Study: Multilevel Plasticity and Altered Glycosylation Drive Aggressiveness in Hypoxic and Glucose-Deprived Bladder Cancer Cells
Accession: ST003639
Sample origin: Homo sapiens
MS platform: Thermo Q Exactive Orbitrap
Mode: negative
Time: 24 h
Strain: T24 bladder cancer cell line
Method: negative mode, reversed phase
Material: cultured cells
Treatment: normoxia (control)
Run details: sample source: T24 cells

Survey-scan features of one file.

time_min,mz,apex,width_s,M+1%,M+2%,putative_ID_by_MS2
0.11,250.9084,8.0e5,36,-,-,
0.15,206.9729,1.9e6,36,6,-,
0.15,102.9479,8.9e5,39,-,-,
0.15,217.8659,6.5e5,40,-,-,
0.17,178.9776,2.3e7,36,-,-,
0.17,197.8899,2.7e6,39,-,-,
0.24,215.8688,1.1e6,42,-,-,
0.24,145.9412,8.4e5,39,-,-,
0.33,195.9680,1.0e6,36,-,-,
0.33,179.9809,8.7e5,36,-,-,
0.46,240.9114,1.8e6,39,-,-,
0.46,196.8849,9.6e5,39,-,-,
0.54,180.9187,6.6e5,40,-,-,
0.57,191.9462,1.3e6,40,-,-,
0.57,199.8870,8.8e5,39,-,-,
0.57,168.8867,8.2e5,39,-,-,
0.59,224.9092,4.0e6,40,-,-,
0.59,241.8995,3.3e6,40,-,-,
0.59,153.8995,9.3e5,39,-,-,
0.59,163.9284,7.0e5,39,-,-,
0.63,276.9149,1.1e6,7,16,-,
0.66,158.9781,1.3e7,7,2,14,
0.66,272.9600,2.2e6,5,-,-,
0.66,275.9070,2.0e6,5,13,13,
0.66,197.9023,1.9e6,42,-,-,
0.66,175.9685,1.8e6,5,12,16,
0.66,159.9789,1.5e6,7,15,-,
0.66,130.9830,1.3e6,5,11,14,
0.66,289.9501,1.3e6,5,-,-,
0.66,224.9215,1.2e6,41,-,-,
0.66,288.9375,1.2e6,7,14,13,
0.66,168.8360,1.1e6,4,-,-,
0.66,148.9492,1.0e6,5,-,-,
0.66,222.8746,8.9e5,4,-,-,
0.66,164.9346,8.5e5,5,-,-,
0.66,136.8716,8.4e5,5,-,-,
0.66,304.9092,8.0e5,7,22,-,
0.66,114.9884,7.8e5,10,-,-,
0.66,134.8746,7.0e5,5,-,-,
0.66,306.9402,6.8e5,4,-,-,
0.66,244.9647,6.5e5,5,-,-,
0.70,226.9663,4.4e6,4,-,-,
0.70,129.9750,3.6e6,5,-,-,
0.70,206.9728,2.5e6,5,-,-,
0.70,146.9653,2.0e6,5,-,-,
0.70,145.0976,9.2e5,6,-,-,
0.72,242.9442,1.1e6,5,-,-,
0.72,213.0859,1.0e6,6,-,-,
0.72,258.9167,8.9e5,5,-,-,
0.74,248.9611,3.7e7,5,5,2,
0.74,316.9488,3.2e7,5,6,-,
0.74,384.9367,1.9e7,5,-,-,
0.74,452.9244,1.5e7,5,-,-,
0.74,180.9728,1.4e7,5,-,-,
0.74,520.9118,1.2e7,5,-,-,
0.74,332.9230,7.5e6,5,-,-,
0.74,468.8981,7.4e6,5,-,-,
0.74,536.8859,7.4e6,5,-,-,
0.74,400.9105,6.8e6,5,7,-,
0.74,254.9176,9.4e5,5,-,-,
0.74,186.9293,8.3e5,5,-,-,
0.76,112.9847,9.0e7,6,2,-,
0.76,164.9566,8.8e6,4,-,-,
0.76,264.9352,4.9e6,5,-,-,
0.76,128.9588,2.8e6,4,-,-,
0.78,102.9559,3.2e7,5,-,-,
0.78,104.9529,1.1e7,7,-,-,
0.78,173.1041,1.6e6,8,-,-,C6H14N4O2 [M-H]-
0.78,228.0646,1.0e6,4,-,-,
0.81,215.0329,5.4e7,6,6,33,
0.81,92.9270,4.3e7,5,-,-,
0.81,268.8018,9.8e6,4,-,-,
0.81,152.8831,6.8e6,5,-,-,
0.81,266.8047,5.8e6,4,-,-,
0.81,270.7989,5.7e6,4,-,-,
0.81,131.0455,5.7e6,6,-,-,
0.81,96.9211,5.0e6,5,-,-,
0.81,284.7758,4.2e6,5,-,-,
0.81,210.8424,4.1e6,5,-,-,
0.81,208.8453,3.3e6,4,-,-,
0.81,286.7729,3.0e6,4,-,-,
0.81,326.7606,2.3e6,4,-,-,
0.81,282.7787,2.3e6,5,-,-,
0.81,212.8395,2.0e6,5,-,-,
0.81,272.7960,2.0e6,4,-,-,
0.81,154.0617,1.6e6,6,-,-,
0.81,170.8329,1.3e6,12,-,-,
0.81,104.0344,9.4e5,6,-,-,
0.81,189.0046,8.9e5,5,-,-,
0.81,292.8284,8.5e5,5,-,-,
0.81,130.0502,7.5e5,5,-,-,
0.83,160.8417,8.5e7,20,-,-,
0.83,146.0452,4.9e7,6,-,-,C5H9NO4 [M-H]-
0.83,164.8357,2.5e7,20,-,-,
0.83,124.0066,1.0e7,6,2,-,
0.83,132.0295,8.0e6,6,-,-,
0.83,195.0511,7.9e6,5,-,-,
0.83,150.8860,6.4e6,5,-,-,
0.83,212.8870,6.1e6,10,-,-,
0.83,156.9248,6.0e6,15,-,-,
0.83,204.0045,5.8e6,5,-,-,
0.83,158.8463,5.3e6,15,-,-,
0.83,168.0427,5.1e6,6,-,-,
0.83,108.9010,4.7e6,5,-,-,
0.83,270.8464,3.3e6,5,-,-,
0.83,225.9867,3.3e6,5,-,-,
0.83,181.9658,3.0e6,5,-,-,
0.83,272.8435,3.0e6,6,-,-,
0.83,211.0014,3.0e6,13,8,-,
0.83,110.8980,2.9e6,6,-,-,
0.83,166.8328,2.5e6,21,-,-,
0.83,330.8023,2.5e6,5,-,-,
0.83,328.8052,2.3e6,5,-,-,
0.83,80.9738,2.2e6,11,-,-,
0.83,206.0016,2.0e6,5,-,-,
0.83,132.8671,1.6e6,12,-,-,
0.83,118.0501,1.6e6,5,-,-,
0.83,136.9170,1.5e6,13,-,-,
0.83,346.7762,1.5e6,5,-,-,
0.83,220.0327,1.4e6,6,-,-,
0.83,245.0438,1.3e6,12,-,-,
0.83,388.7610,1.3e6,5,-,-,
0.83,226.8166,1.3e6,5,-,-,
0.83,288.8175,1.3e6,6,-,-,
0.83,280.0365,1.2e6,15,-,-,
0.83,286.8203,1.2e6,6,-,-,
0.83,189.9888,1.1e6,5,-,-,
0.83,82.9708,1.1e6,11,-,-,
0.83,102.0551,1.1e6,4,-,-,
0.83,322.0456,9.8e5,6,-,-,
0.83,274.8406,9.4e5,6,-,-,
0.83,134.8644,8.9e5,12,-,-,
0.83,257.8120,8.6e5,13,-,-,
0.83,224.8194,8.6e5,5,-,-,
0.83,348.8209,8.1e5,11,-,-,
0.83,183.9629,7.9e5,6,-,-,
0.83,165.0401,7.8e5,4,-,-,
0.83,287.9878,7.6e5,5,-,-,
0.83,345.9462,7.4e5,4,-,-,
0.83,392.8027,7.0e5,10,-,-,
0.83,168.8571,6.7e5,5,-,-,
0.84,96.9686,3.5e7,7,-,-,
0.84,154.9277,1.9e7,13,-,-,
0.84,132.9456,7.1e6,11,-,-,
0.84,266.0056,2.0e6,7,-,-,
0.84,308.0997,2.0e6,6,-,-,
0.84,332.8469,1.8e6,13,-,-,
0.84,170.9018,1.7e6,11,-,-,
0.84,334.8439,1.3e6,12,-,-,
0.84,88.0393,1.1e6,5,-,-,
0.84,243.9667,8.6e5,8,-,-,
0.84,662.1047,8.5e5,3,-,-,
0.84,228.8612,8.3e5,10,-,-,
0.84,540.0553,7.0e5,5,-,-,
0.84,720.0634,6.9e5,3,-,-,
0.86,346.0570,2.2e7,5,11,2,
0.86,323.0296,1.8e7,8,10,2,
0.86,135.0303,9.7e6,6,6,-,
0.86,404.0158,3.1e6,5,-,-,
0.86,444.0345,2.6e6,6,-,-,
0.86,171.0076,2.0e6,5,-,-,
0.86,421.0069,1.5e6,7,-,-,
0.86,380.9887,1.4e6,5,-,-,
0.86,406.0128,1.0e6,5,-,-,
0.86,259.8090,7.0e5,13,-,-,
0.86,269.0555,7.0e5,4,-,-,
0.86,461.9750,6.7e5,4,-,-,
0.86,442.9893,6.6e5,8,-,-,
0.86,523.9748,6.6e5,5,-,-,
0.88,197.8079,1.3e8,20,2,47,
0.88,195.8110,1.1e8,20,-,-,
0.88,201.8020,1.4e7,19,2,8,
0.88,362.0521,9.7e6,8,-,-,
0.88,320.0634,8.0e6,4,13,-,C11H14NO10-
0.88,193.8156,6.6e6,20,-,-,
0.88,128.0345,3.9e6,12,5,-,C5H6NO3-
0.88,302.0528,3.4e6,4,-,-,
0.88,342.0453,2.1e6,4,-,-,
0.88,147.0293,1.6e6,4,-,-,
0.88,111.0191,1.5e6,7,-,-,
0.88,466.0163,1.4e6,6,-,-,
0.88,191.0197,1.2e6,7,-,-,
0.88,440.0229,8.4e5,5,-,-,
0.88,188.0565,6.5e5,4,-,-,
0.90,89.0233,1.0e7,4,7,-,
0.90,196.8114,2.4e6,17,-,-,
0.90,134.9426,2.4e6,11,-,-,
0.90,276.8850,1.0e6,15,-,-,
0.90,232.9028,7.9e5,13,-,-,
0.90,224.8665,7.1e5,6,-,-,
0.92,274.8880,3.3e6,13,-,-,
0.92,144.8691,1.2e6,20,-,-,
0.92,146.9825,1.2e6,10,-,-,
0.92,146.8662,1.1e6,19,-,-,
0.92,159.8447,1.0e6,22,12,-,
0.92,125.0002,8.2e5,7,-,-,
0.92,394.8474,7.6e5,13,-,-,
0.92,197.8004,7.6e5,17,-,-,
0.92,290.8620,7.3e5,12,-,-,
0.95,96.9686,4.5e7,12,-,-,
